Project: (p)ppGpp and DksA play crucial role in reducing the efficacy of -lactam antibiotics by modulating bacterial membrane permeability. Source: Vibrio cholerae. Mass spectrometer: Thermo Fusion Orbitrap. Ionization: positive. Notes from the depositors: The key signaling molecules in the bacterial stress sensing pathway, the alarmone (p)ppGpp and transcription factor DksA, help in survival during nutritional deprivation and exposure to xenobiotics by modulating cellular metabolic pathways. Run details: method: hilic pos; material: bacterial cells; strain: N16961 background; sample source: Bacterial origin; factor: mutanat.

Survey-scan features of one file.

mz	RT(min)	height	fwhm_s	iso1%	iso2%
263.106	6.25	1.7e4	9	-	-
218.943	6.25	1.0e4	7	-	-
299.100	6.25	9.8e3	7	-	-
86.060	6.28	7.8e4	9	-	-
360.069	6.28	3.8e4	9	-	-
529.012	6.28	3.6e4	9	-	-
600.049	6.28	3.5e4	9	-	-
562.093	6.28	3.1e4	7	-	-
566.968	6.28	2.8e4	9	-	-
506.947	6.28	2.2e4	7	-	-
284.053	6.28	2.1e4	11	-	-
508.963	6.28	1.3e4	12	-	-
694.375	6.28	1.2e4	9	-	-
195.005	6.28	1.1e4	9	-	-
178.036	6.28	9.1e3	51	-	-
258.037	6.28	8.0e3	12	-	-
174.087	6.28	7.8e3	16	-	-
320.288	6.28	7.2e3	50	-	-
126.055	6.28	6.7e3	14	-	-
116.011	6.31	8.4e4	9	-	-
180.087	6.31	8.0e4	11	-	-
219.005	6.31	7.8e4	9	-	-
244.129	6.31	7.4e4	9	-	-
237.016	6.31	7.1e4	9	-	-
320.975	6.31	5.9e4	25	-	-
101.071	6.31	3.7e4	7	-	-
148.073	6.31	3.3e4	7	-	-
407.106	6.31	3.1e4	7	-	-
246.037	6.31	2.8e4	11	-	-
362.015	6.31	2.6e4	9	-	-
112.051	6.31	2.4e4	14	-	-
491.056	6.31	2.3e4	11	-	-
322.125	6.31	2.1e4	7	-	-
229.011	6.31	1.9e4	12	-	-
626.989	6.31	1.6e4	11	-	-
366.960	6.31	7.9e3	16	-	-
208.133	6.31	6.7e3	25	-	-
366.080	6.34	8.5e4	7	-	-
364.065	6.34	8.2e4	9	-	-
329.003	6.34	7.0e4	11	-	-
641.109	6.34	6.9e4	9	-	-
408.090	6.34	6.3e4	12	14	-
171.113	6.34	5.8e4	9	-	-
190.120	6.34	5.6e4	9	-	-
449.153	6.34	5.2e4	7	-	-
226.155	6.34	4.1e4	7	-	-
423.090	6.34	3.5e4	7	-	-
145.050	6.34	3.4e4	11	-	-
517.012	6.34	3.0e4	9	-	-
551.077	6.34	3.0e4	9	-	-
533.067	6.34	2.9e4	7	-	-
325.113	6.34	2.7e4	18	-	-
235.154	6.34	2.6e4	346	-	-
589.033	6.34	2.5e4	16	-	-
625.135	6.34	2.5e4	7	-	-
679.065	6.34	2.4e4	7	-	-
87.055	6.34	2.3e4	7	-	-
359.014	6.34	2.2e4	7	-	-
130.086	6.34	2.2e4	11	-	-
308.074	6.34	2.0e4	9	-	-
227.079	6.34	2.0e4	5	-	-
147.113	6.34	2.0e4	9	-	-
84.081	6.34	1.8e4	11	-	-
487.219	6.34	1.4e4	18	-	-
313.030	6.34	1.4e4	11	-	-
157.097	6.34	1.3e4	16	-	-
663.091	6.34	1.3e4	7	-	-
433.051	6.34	1.3e4	12	-	-
169.134	6.34	1.2e4	51	-	-
402.021	6.34	1.1e4	7	-	-
81.034	6.34	1.0e4	11	-	-
296.977	6.34	9.9e3	14	-	-
403.230	6.34	8.3e3	11	-	-
268.085	6.37	8.2e4	7	-	-
543.049	6.37	8.0e4	11	14	-
781.096	6.37	7.3e4	7	-	-
819.052	6.37	6.7e4	9	23	-
260.053	6.37	6.4e4	12	-	-
556.321	6.37	6.3e4	9	65	-
581.005	6.37	5.2e4	14	-	-
857.008	6.37	4.0e4	11	-	-
258.110	6.37	3.8e4	9	-	-
259.021	6.37	2.8e4	18	-	-
260.197	6.37	2.7e4	7	-	-
230.114	6.37	2.7e4	9	-	-
172.097	6.37	2.2e4	9	-	-
803.079	6.37	1.9e4	7	-	-
205.118	6.37	1.9e4	7	-	-
651.115	6.37	1.9e4	7	-	-
297.217	6.37	1.7e4	19	-	-
841.034	6.37	1.7e4	11	-	-
519.051	6.37	1.6e4	7	-	-
161.092	6.37	1.6e4	14	-	-
171.005	6.37	1.3e4	12	-	-
116.034	6.37	1.3e4	7	-	-
140.995	6.37	1.2e4	9	-	-
301.151	6.37	1.2e4	7	-	-
223.083	6.37	9.2e3	9	-	-
115.087	6.37	9.0e3	44	-	-
112.076	6.37	8.6e3	35	-	-
169.097	6.37	8.4e3	44	-	-
237.979	6.37	8.4e3	30	-	-
774.079	6.40	7.1e4	7	-	-
238.045	6.40	6.5e4	9	-	-
168.077	6.40	6.4e4	9	-	-
736.123	6.40	5.9e4	7	-	-
498.075	6.40	5.8e4	7	-	-
274.176	6.40	5.4e4	7	-	-
291.048	6.40	4.9e4	12	-	-
552.005	6.40	4.2e4	9	-	-
377.208	6.40	2.9e4	7	-	-
276.048	6.40	2.8e4	11	-	-
242.042	6.40	1.8e4	9	-	-
241.011	6.40	1.7e4	12	-	-
351.059	6.40	1.3e4	7	-	-
484.254	6.40	1.1e4	48	-	-
113.071	6.40	8.8e3	21	-	-
110.071	6.43	6.6e4	9	-	-
291.975	6.43	4.1e4	7	-	-
108.056	6.43	2.1e4	41	-	-
276.001	6.43	1.8e4	7	-	-
375.224	6.43	1.6e4	16	-	-
200.032	6.43	1.2e4	21	-	-
389.952	6.43	1.2e4	7	-	-
557.007	6.43	8.7e3	7	-	-
694.956	6.43	8.2e3	7	-	-
418.952	6.46	5.7e4	12	-	-
329.086	6.46	2.9e4	7	-	-
484.202	6.46	2.4e4	7	-	-
338.947	6.46	2.3e4	21	-	-
634.935	6.46	2.2e4	18	-	-
668.836	6.46	1.8e4	9	-	-
618.961	6.46	1.7e4	14	-	-
274.187	6.46	1.4e4	5	-	-
101.060	6.46	1.3e4	213	-	-
532.903	6.46	9.8e3	7	-	-
402.978	6.46	7.9e3	9	-	-
292.220	6.46	6.9e3	44	-	-
472.882	6.48	5.2e4	16	-	-
456.908	6.48	4.1e4	14	-	-
570.859	6.48	3.8e4	12	-	-
429.138	6.48	3.6e4	7	-	-
554.885	6.48	3.1e4	11	-	-
441.111	6.48	1.9e4	7	-	-
246.127	6.48	1.8e4	7	-	-
474.260	6.48	1.6e4	7	-	-
417.198	6.48	1.4e4	9	-	-
652.862	6.48	1.2e4	11	-	-
337.952	6.48	1.2e4	19	-	-
230.042	6.48	1.1e4	28	-	-
440.934	6.48	1.1e4	12	-	-
394.290	6.48	8.6e3	41	-	-
601.033	6.48	7.1e3	7	-	-
376.260	6.48	6.3e3	35	-	-
320.145	6.51	5.8e4	7	-	-
465.051	6.51	3.8e4	7	-	-
408.806	6.51	2.4e4	12	-	-
592.841	6.51	2.3e4	12	-	-
608.815	6.51	1.9e4	11	-	-
706.791	6.51	1.9e4	11	-	-
506.783	6.51	1.9e4	11	-	-
246.079	6.51	1.8e4	12	-	-
272.873	6.51	1.7e4	18	-	-
490.809	6.51	1.7e4	9	-	-
690.818	6.51	1.6e4	11	-	-
392.832	6.51	1.5e4	12	-	-
546.737	6.51	1.3e4	9	-	-
512.791	6.51	1.1e4	9	-	-
474.880	6.51	1.0e4	20	-	-
449.077	6.51	9.0e3	7	-	-
680.672	6.51	8.1e3	9	-	-
222.113	6.51	8.1e3	35	-	-
218.984	6.51	7.8e3	23	-	-
115.075	6.51	7.8e3	39	-	-
538.911	6.51	7.1e3	9	-	-
292.818	6.51	7.0e3	21	-	-
648.723	6.51	6.9e3	9	-	-
334.933	6.51	6.7e3	9	-	-
358.931	6.51	6.5e3	7	-	-
305.001	6.51	6.4e3	16	-	-
275.935	6.51	6.0e3	12	-	-
574.829	6.51	6.0e3	23	-	-
372.319	6.51	5.8e3	30	-	-
442.871	6.51	5.4e3	9	-	-
158.922	6.54	7.4e4	30	-	-
176.894	6.54	3.9e4	27	-	-
544.739	6.54	3.8e4	12	-	-
264.090	6.54	3.3e4	11	-	-
312.827	6.54	2.8e4	14	-	-
528.765	6.54	2.7e4	11	-	-
566.721	6.54	2.0e4	11	-	-
414.814	6.54	1.6e4	14	-	-
358.101	6.54	1.4e4	7	-	-
448.760	6.54	1.3e4	12	-	-
142.948	6.54	1.3e4	25	-	-
459.277	6.54	1.2e4	7	-	-
474.268	6.54	1.2e4	44	-	-
664.698	6.54	1.1e4	11	-	-
296.853	6.54	1.1e4	16	-	-
702.654	6.54	9.9e3	7	-	-
550.746	6.54	9.9e3	11	-	-
610.184	6.54	9.7e3	51	-	-
728.773	6.54	7.5e3	9	-	-
248.933	6.54	6.4e3	28	-	-
378.959	6.54	5.3e3	11	-	-
430.788	6.57	4.0e4	14	-	-
446.762	6.57	3.8e4	14	-	-
278.881	6.57	2.1e4	14	-	-
400.941	6.57	1.7e4	23	-	-
468.744	6.57	1.6e4	12	-	-
582.695	6.57	1.6e4	12	-	-
484.717	6.57	1.4e4	12	-	-
256.899	6.57	1.4e4	16	-	-
194.033	6.57	1.4e4	20	-	-
217.168	6.57	1.3e4	7	-	-
206.067	6.57	1.1e4	51	-	-
682.240	6.57	9.2e3	7	-	-
438.897	6.57	9.1e3	28	-	-
452.770	6.57	8.2e3	21	-	-
252.181	6.57	7.7e3	37	-	-
410.881	6.57	7.2e3	28	-	-
98.975	6.57	6.5e3	32	-	-
374.905	6.57	6.1e3	23	-	-
235.190	6.57	5.4e3	11	-	-
366.876	6.57	5.3e3	7	-	-
416.915	6.60	3.2e4	27	-	-
214.850	6.60	3.1e4	42	-	-
368.788	6.60	2.1e4	12	-	-
384.761	6.60	1.8e4	25	-	-
254.161	6.60	1.3e4	9	-	-
246.181	6.60	1.2e4	7	-	-
354.285	6.60	9.9e3	50	-	-
432.786	6.60	9.3e3	16	-	-
232.901	6.60	8.5e3	25	-	-
125.071	6.60	7.4e3	37	-	-
352.814	6.60	7.3e3	28	-	-
195.123	6.60	6.5e3	34	-	-
172.153	6.60	6.3e3	27	-	-
226.180	6.60	6.2e3	37	-	-
160.920	6.60	6.2e3	23	-	-
530.840	6.60	6.0e3	23	-	-
382.850	6.60	5.9e3	7	-	-
180.159	6.60	5.8e3	34	-	-
334.809	6.60	5.6e3	28	-	-
111.055	6.63	6.3e4	39	-	-
164.128	6.63	4.7e4	7	-	-
332.811	6.63	2.2e4	34	-	-
454.871	6.63	1.5e4	28	-	-
143.118	6.63	1.5e4	48	-	-
422.717	6.63	1.3e4	32	-	-
280.097	6.63	1.3e4	55	-	-
370.785	6.63	1.1e4	28	-	-
386.759	6.63	1.0e4	27	-	-
316.837	6.63	9.9e3	27	-	-
251.205	6.63	9.0e3	46	-	-
99.117	6.63	8.3e3	34	-	-
99.081	6.63	7.6e3	35	-	-
290.269	6.63	7.4e3	39	-	-
221.138	6.63	6.9e3	35	-	-
286.238	6.63	6.8e3	34	-	-
542.676	6.63	6.3e3	20	-	-
389.240	6.63	6.2e3	7	-	-
101.096	6.63	5.9e3	32	-	-
546.814	6.63	5.6e3	23	-	-
391.284	6.66	1.3e4	48	-	-
199.206	6.66	9.1e3	51	-	-
528.296	6.66	8.0e3	7	-	-
306.300	6.66	6.9e3	39	-	-
199.192	6.66	6.3e3	28	-	-
469.277	6.66	5.5e3	11	-	-
115.050	6.66	5.4e3	42	-	-
663.091	6.69	5.9e4	9	-	-
520.188	6.69	2.5e4	7	-	-
273.242	6.69	2.5e4	349	19	-
752.997	6.69	1.9e4	7	-	-
814.998	6.69	1.9e4	7	-	-
803.162	6.69	1.9e4	5	-	-
717.021	6.69	1.7e4	7	-	-
202.155	6.69	1.7e4	9	-	-
737.024	6.69	1.5e4	7	-	-
581.088	6.69	1.2e4	7	-	-
342.139	6.69	1.2e4	7	-	-
276.155	6.69	8.9e3	7	-	-
145.050	6.69	7.4e3	7	-	-
537.166	6.69	6.8e3	32	-	-
774.980	6.69	6.1e3	7	-	-
129.139	6.69	5.9e3	23	-	-
617.065	6.72	6.6e4	9	19	38
215.223	6.72	4.8e4	35	15	-
601.091	6.72	3.2e4	7	-	-
132.115	6.72	2.2e4	9	-	-
692.995	6.72	1.5e4	7	-	-
690.997	6.72	1.3e4	7	-	-
541.117	6.72	1.1e4	7	-	-
130.098	6.72	1.1e4	51	-	-
675.024	6.72	9.1e3	7	-	-
677.021	6.72	9.1e3	7	-	-
241.031	6.72	8.9e3	11	-	-
174.160	6.72	8.4e3	35	-	-
168.150	6.75	7.2e4	12	12	-
371.316	6.75	1.7e4	218	-	-
161.129	6.75	1.6e4	11	-	-
205.086	6.75	9.5e3	43	-	-
263.249	6.75	8.4e3	41	-	-
169.074	6.75	8.1e3	7	-	-
84.081	6.75	6.5e3	27	-	-
86.097	6.75	6.5e3	35	-	-
144.102	6.75	6.1e3	18	-	-
611.185	6.75	5.4e3	21	-	-
347.193	6.78	1.6e4	7	-	-
194.147	6.78	1.3e4	108	-	-
297.240	6.78	1.3e4	41	-	-
259.227	6.78	1.2e4	151	-	-
408.741	6.78	1.2e4	30	-	-
424.715	6.78	9.2e3	30	-	-
89.060	6.78	8.6e3	35	-	-
151.097	6.78	8.6e3	50	-	-
482.673	6.78	8.3e3	28	-	-
292.793	6.78	8.3e3	20	-	-
283.224	6.78	7.5e3	35	-	-
215.125	6.78	7.2e3	35	-	-
256.264	6.78	6.4e3	32	-	-
111.117	6.78	5.9e3	25	-	-
180.904	6.81	2.1e4	32	-	-
288.782	6.81	1.7e4	21	-	-
304.248	6.81	1.7e4	53	-	-
744.894	6.81	1.6e4	7	-	-
247.227	6.81	1.5e4	51	-	-
122.071	6.81	1.3e4	12	-	-
217.107	6.81	8.7e3	53	-	-
337.314	6.81	7.5e3	32	-	-
480.676	6.81	7.2e3	27	-	-
257.248	6.81	6.9e3	28	-	-
370.767	6.81	6.7e3	21	-	-
309.108	6.81	6.6e3	9	-	-
213.207	6.81	6.5e3	27	-	-
152.888	6.81	6.3e3	14	-	-
282.279	6.81	6.0e3	30	-	-
394.347	6.81	5.8e3	12	-	-
418.676	6.81	5.7e3	20	-	-
118.094	6.81	5.7e3	23	-	-
125.107	6.81	5.6e3	30	-	-
234.134	6.81	5.3e3	12	-	-
196.878	6.84	7.9e4	32	-	-
286.784	6.84	3.2e4	32	-	-
270.810	6.84	2.7e4	28	-	-
406.743	6.84	2.0e4	30	-	-
362.714	6.84	1.6e4	16	-	-
346.740	6.84	1.4e4	18	-	-
96.922	6.84	1.4e4	21	-	-
344.743	6.84	1.3e4	27	-	-
306.787	6.84	1.3e4	28	-	-
272.808	6.84	1.3e4	28	-	-
198.876	6.84	1.3e4	32	-	-
174.128	6.84	1.2e4	55	-	-
308.784	6.84	1.1e4	16	-	-
175.133	6.84	1.1e4	53	-	-
390.769	6.84	9.5e3	28	-	-
322.761	6.84	9.1e3	28	-	-
293.175	6.84	8.9e3	41	-	-
334.303	6.84	6.7e3	44	-	-
498.647	6.84	6.2e3	7	-	-
422.670	6.84	6.0e3	14	-	-
520.629	6.84	6.0e3	20	-	-
320.717	6.84	5.8e3	12	-	-
237.090	6.87	3.5e4	7	-	-
123.055	6.87	1.6e4	57	-	-
127.123	6.87	1.5e4	41	-	-
254.836	6.87	1.4e4	18	-	-
445.120	6.87	1.2e4	62	-	-
420.673	6.87	1.0e4	16	-	-
274.826	6.87	8.8e3	14	-	-
104.992	6.87	8.6e3	37	-	-
328.769	6.87	8.4e3	25	-	-
330.766	6.87	6.4e3	16	-	-
323.299	6.87	6.2e3	39	-	-
410.720	6.87	6.0e3	14	-	-
153.127	6.87	5.9e3	27	-	-
392.767	6.87	5.9e3	25	-	-
170.096	6.87	5.5e3	32	-	-
279.272	6.90	3.9e4	124	-	-
293.288	6.90	3.3e4	129	-	-
146.165	6.90	1.2e4	32	-	-
264.253	6.90	1.0e4	53	-	-
294.790	6.90	6.1e3	14	-	-
89.107	6.93	7.8e4	16	-	-
689.211	6.93	7.6e4	7	33	-
103.075	6.93	5.3e4	135	9	-
779.118	6.93	4.1e4	7	-	-
229.059	6.93	3.7e4	7	-	-
841.118	6.93	3.2e4	7	-	-
763.144	6.93	2.9e4	7	-	-
649.219	6.93	2.8e4	7	-	-
464.143	6.93	2.7e4	64	30	-
149.023	6.93	2.4e4	126	-	-
210.170	6.93	2.3e4	216	-	-
267.014	6.93	1.9e4	9	-	-
781.115	6.93	1.7e4	7	-	-
251.040	6.93	1.5e4	7	-	-
213.085	6.93	1.1e4	7	-	-
